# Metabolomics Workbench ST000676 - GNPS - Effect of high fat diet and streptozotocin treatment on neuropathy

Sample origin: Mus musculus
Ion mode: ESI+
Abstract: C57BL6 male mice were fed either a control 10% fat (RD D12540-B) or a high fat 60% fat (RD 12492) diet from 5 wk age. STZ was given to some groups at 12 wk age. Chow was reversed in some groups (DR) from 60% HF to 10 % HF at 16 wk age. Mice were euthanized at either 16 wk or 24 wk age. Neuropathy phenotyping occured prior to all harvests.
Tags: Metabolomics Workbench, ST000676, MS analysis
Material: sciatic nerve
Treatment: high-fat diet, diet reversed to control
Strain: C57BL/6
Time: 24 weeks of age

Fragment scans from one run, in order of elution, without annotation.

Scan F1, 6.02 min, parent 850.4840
BEGIN PEAKS
	184.0712   9
	223.9739   3
	341.3083   2
	343.1944   8
	385.2678   1
	459.2081   2
	459.2227   3
	479.1833   3
	577.5087   2
	603.5341   2
	627.5385   7
	651.5360   53
	665.4587   4
	665.4838   1
	665.5490   19
	706.5333   11
	708.5456   1
	732.5530   5
	732.5825   1
	733.5643   4
	749.5076   2
	763.4585   37
	792.5594   2
	847.8487   2
	850.4814   100
END PEAKS

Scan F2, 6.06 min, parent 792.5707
BEGIN PEAKS
	184.0725   11
	185.0745   3
	603.5280   42
	605.5382   2
	607.5470   4
	651.5286   3
	733.5607   15
	734.5585   100
	775.5461   3
	792.5657   58
END PEAKS

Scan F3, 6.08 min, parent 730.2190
BEGIN PEAKS
	125.0004   3
	184.0728   100
	185.0770   10
	705.5695   4
	712.5607   3
END PEAKS

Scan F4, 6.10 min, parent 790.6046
BEGIN PEAKS
	184.0726   14
	369.3501   2
	603.5345   6
	604.5373   9
	605.5432   42
	649.5212   4
	732.5540   100
END PEAKS

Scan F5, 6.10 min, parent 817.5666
BEGIN PEAKS
	184.0731   22
	478.3293   3
	628.5356   10
	628.5620   6
	630.5584   5
	631.5392   3
	631.5609   6
	632.5623   16
	645.4880   13
	674.5043   4
	675.5150   4
	676.5203   12
	732.5569   9
	759.5515   2
	769.4816   14
	800.5383   3
	800.5819   3
	806.5698   100
	807.5768   6
END PEAKS

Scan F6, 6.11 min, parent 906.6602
BEGIN PEAKS
	629.5510   100
	732.5554   2
	806.5698   3
	889.5814   15
END PEAKS

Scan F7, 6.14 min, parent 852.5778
BEGIN PEAKS
	184.0706   5
	264.2733   8
	281.0519   7
	341.0143   6
	355.0695   20
	356.0686   10
	357.0583   6
	357.0759   10
	371.0952   6
	373.0972   9
	429.0866   4
	431.0888   13
	446.1176   4
	447.1153   9
	574.5551   21
	592.5650   20
	666.5467   4
	667.5574   30
	754.5244   9
	754.6118   95
	765.4672   12
	772.6306   31
	794.5870   4
	794.6158   4
	808.5901   5
	817.1947   4
	817.2255   9
	852.5806   100
END PEAKS

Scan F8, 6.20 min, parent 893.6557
BEGIN PEAKS
	184.0726   16
	185.0743   3
	186.0813   2
	613.5376   3
	613.5764   4
	614.5585   23
	615.5645   27
	616.5590   59
	708.5867   8
	719.5856   9
	719.6050   5
	719.6295   5
	783.5756   6
	806.5655   99
	808.5599   3
	808.5819   4
	834.5898   23
	834.6296   3
	835.5991   100
	835.6743   3
	876.5586   8
	876.5970   32
	893.6462   76
END PEAKS

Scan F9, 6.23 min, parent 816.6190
BEGIN PEAKS
	184.0732   13
	630.5536   3
	631.5553   13
	758.5692   100
	816.6107   30
END PEAKS

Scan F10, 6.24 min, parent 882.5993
BEGIN PEAKS
	184.0726   10
	605.5489   82
	782.5683   4
	865.5753   11
	882.5997   100
END PEAKS

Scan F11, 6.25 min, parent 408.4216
BEGIN PEAKS
	71.0864   1
	82.0681   1
	83.0487   2
	83.0740   1
	100.0768   1
	113.1304   1
	121.0322   1
	149.0231   22
	167.0319   4
	279.1569   3
	282.3196   3
	326.3445   8
	350.3719   1
	366.4041   2
	378.2758   1
	391.2850   11
	408.4197   100
END PEAKS

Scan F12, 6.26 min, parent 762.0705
BEGIN PEAKS
	184.0735   100
	185.0763   30
	186.0777   23
	187.0821   4
	314.2812   3
	564.5241   3
	564.5490   6
	577.5197   28
	582.5619   7
	583.5458   3
END PEAKS

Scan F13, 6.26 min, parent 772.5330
BEGIN PEAKS
	290.2844   1
	336.2898   6
	339.2906   32
	383.2597   1
	385.2747   17
	388.2607   8
	434.2652   3
	506.2836   1
	508.2806   1
	508.2995   1
	579.5486   1
	587.5405   3
	623.5074   2
	629.5460   1
	631.5067   6
	754.5027   1
	754.5440   1
	758.5724   1
	772.5379   100
END PEAKS

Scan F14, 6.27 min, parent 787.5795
BEGIN PEAKS
	120.9670   4
	164.0042   5
	184.0739   64
	185.0770   19
	186.0765   13
	187.0823   6
	208.0013   9
	339.2985   9
	340.2995   12
	580.5290   6
	587.5496   23
	588.5505   5
	601.5143   5
	602.5162   43
	603.5427   18
	624.4961   13
	624.5382   12
	645.4957   6
	646.4457   4
	646.4872   100
	664.5103   9
	700.4771   4
	744.4468   20
	744.4695   36
	744.4961   4
	770.5643   12
	770.5894   17
	785.1061   11
END PEAKS

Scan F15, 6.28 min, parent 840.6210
BEGIN PEAKS
	184.0725   4
	655.5643   26
	699.5330   100
	782.5687   35
END PEAKS

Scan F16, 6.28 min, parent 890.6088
BEGIN PEAKS
	184.0721   9
	613.5562   27
	630.5528   12
	705.5795   14
	759.5748   3
	790.6456   3
	792.6628   8
	832.5855   100
	873.5837   11
	890.6219   41
END PEAKS

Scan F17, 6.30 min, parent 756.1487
BEGIN PEAKS
	146.9839   2
	184.0732   100
	185.0733   4
	264.2643   7
	264.2831   3
	287.2336   3
	558.5619   8
	572.4912   3
	576.5729   14
	612.5410   6
	697.4695   7
	721.5687   5
	732.5558   7
	738.6330   48
	739.5331   4
	753.6276   7
	754.5850   12
END PEAKS

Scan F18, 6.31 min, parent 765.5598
BEGIN PEAKS
	579.5334   13
	580.5373   48
	623.5020   9
	624.5063   100
END PEAKS

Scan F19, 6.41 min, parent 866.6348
BEGIN PEAKS
	184.0734   9
	681.5818   100
	725.5513   8
	808.5868   96
END PEAKS

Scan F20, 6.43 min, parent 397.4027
BEGIN PEAKS
	70.0673   2
	283.3145   4
	310.3468   20
	311.3506   100
	327.3482   5
	337.3676   12
	341.3615   4
	353.3722   3
	354.3728   6
	355.3770   60
END PEAKS

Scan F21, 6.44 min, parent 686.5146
BEGIN PEAKS
	149.0246   6
	185.0819   8
	205.0775   2
	279.1591   6
	285.2436   4
	296.3310   3
	297.2435   6
	299.2606   10
	311.2574   11
	313.2771   6
	376.2557   6
	388.2563   8
	390.2868   4
	391.2865   18
	413.2899   27
	427.3080   12
	441.3224   30
	523.4707   100
	537.4875   10
	541.4880   2
	545.4815   12
	610.5643   2
	651.5300   3
	669.5342   2
END PEAKS

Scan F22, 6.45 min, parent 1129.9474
BEGIN PEAKS
	340.3918   26
	605.5458   32
	649.5129   2
	790.5563   24
	1129.9443   100
END PEAKS

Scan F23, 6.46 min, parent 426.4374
BEGIN PEAKS
	59.0628   52
	285.2454   13
	338.3601   6
	338.3829   20
	342.3402   2
	368.3890   65
	408.4140   3
	409.3730   4
	409.4129   9
	409.4329   4
	426.4353   100
END PEAKS

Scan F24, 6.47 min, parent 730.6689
BEGIN PEAKS
	184.0731   4
	340.3931   100
	730.6658   22
END PEAKS

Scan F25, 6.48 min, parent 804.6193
BEGIN PEAKS
	184.0743   8
	605.5473   100
	621.4808   2
	746.5696   57
END PEAKS

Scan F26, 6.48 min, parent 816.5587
BEGIN PEAKS
	184.0727   6
	631.5644   55
	675.5333   79
	758.5674   7
	816.5651   100
END PEAKS

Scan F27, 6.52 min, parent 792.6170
BEGIN PEAKS
	184.0735   36
	605.5494   15
	606.5543   20
	607.5574   100
	651.5339   31
	734.5706   50
END PEAKS

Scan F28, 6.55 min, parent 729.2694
BEGIN PEAKS
	184.0741   64
	264.2617   8
	264.2722   30
	264.2845   6
	265.2740   62
	266.2789   35
	282.2715   5
	300.3005   10
	302.3083   13
	338.3771   10
	339.2747   17
	340.2894   17
	546.5212   22
	547.5327   61
	548.5381   100
	549.5369   94
	549.5659   15
	549.5862   9
	550.5541   17
	551.5630   31
	564.5229   4
	566.5278   31
	566.5520   27
	567.5284   7
	567.5517   34
	567.5676   20
	567.5828   9
	603.5288   14
END PEAKS

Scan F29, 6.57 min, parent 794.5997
BEGIN PEAKS
	184.0726   15
	185.0763   3
	186.0787   1
	607.5547   4
	608.5577   2
	609.5637   5
	652.5394   2
	653.5389   14
	735.5737   10
	736.5753   62
	794.5959   100
END PEAKS

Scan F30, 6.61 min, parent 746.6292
BEGIN PEAKS
	184.0735   43
	185.0773   4
	264.2681   8
	265.2721   8
	266.2764   3
	311.2581   25
	313.2744   37
	339.2905   3
	536.5302   4
	546.5294   5
	547.5283   7
	548.5304   21
	549.4880   56
	550.5471   2
	564.5385   5
	565.5388   9
	566.5403   26
	567.4955   20
	584.5530   3
	605.5522   3
	727.5909   3
	728.5958   100
	734.5698   2
	735.5771   4
	736.5799   2
END PEAKS
